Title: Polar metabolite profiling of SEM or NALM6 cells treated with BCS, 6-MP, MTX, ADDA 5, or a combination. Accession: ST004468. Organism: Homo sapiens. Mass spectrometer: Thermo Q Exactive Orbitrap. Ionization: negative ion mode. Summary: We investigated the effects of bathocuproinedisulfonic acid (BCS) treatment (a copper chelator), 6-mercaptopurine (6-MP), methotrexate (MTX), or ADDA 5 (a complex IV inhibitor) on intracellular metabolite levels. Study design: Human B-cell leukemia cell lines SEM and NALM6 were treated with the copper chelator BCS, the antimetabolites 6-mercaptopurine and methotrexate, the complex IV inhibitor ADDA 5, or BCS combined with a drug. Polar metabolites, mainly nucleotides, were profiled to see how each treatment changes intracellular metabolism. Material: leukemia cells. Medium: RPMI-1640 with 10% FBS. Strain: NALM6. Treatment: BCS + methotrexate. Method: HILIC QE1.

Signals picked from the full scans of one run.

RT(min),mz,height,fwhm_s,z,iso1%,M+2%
15.20,154.015,3.3e6,7,-,-,-
15.20,147.030,2.9e6,11,-,-,-
15.20,105.019,2.6e6,8,-,-,-
15.20,175.025,2.5e6,7,-,-,-
15.20,170.010,1.9e6,5,-,-,-
15.20,99.009,1.1e6,25,-,-,-
15.20,123.999,9.6e5,8,-,-,-
15.20,116.929,8.9e5,5,-,-,-
15.20,194.906,7.0e5,5,-,-,-
15.23,76.988,4.7e5,11,-,-,-
15.26,103.004,8.4e5,13,-,-,-
15.26,174.017,4.3e5,15,-,-,-
15.31,105.019,2.2e6,10,-,-,-
15.31,88.004,9.7e5,20,-,-,-
15.42,89.025,9.7e5,25,-,-,-
15.42,381.971,4.4e5,20,-,-,-
15.56,138.020,1.9e6,62,-,-,-
15.66,103.004,6.8e5,7,-,-,-
15.72,105.019,2.5e6,21,-,-,-
15.72,88.004,1.0e6,34,-,-,-
15.72,96.970,6.0e5,85,-,-,-
15.75,147.030,2.7e6,113,-,-,-
15.75,111.009,7.8e5,44,-,-,-
15.80,363.978,4.0e6,13,1,16,5
15.80,389.476,1.3e6,24,2,35,-
15.86,779.960,7.0e5,25,1,33,22
16.10,255.233,2.2e6,3,1,17,-
16.10,283.265,8.9e5,3,1,16,-
16.27,103.004,4.4e5,7,-,-,-
16.46,129.020,1.8e6,31,-,-,-
16.54,401.960,6.4e5,20,1,17,-
16.54,425.972,6.2e5,20,-,-,-
16.79,116.929,1.4e6,98,-,-,-
16.79,127.004,9.8e5,7,-,-,-
16.89,138.020,1.6e6,21,-,-,-
17.00,88.988,1.3e6,31,-,-,-
17.17,138.020,1.4e6,23,-,-,-
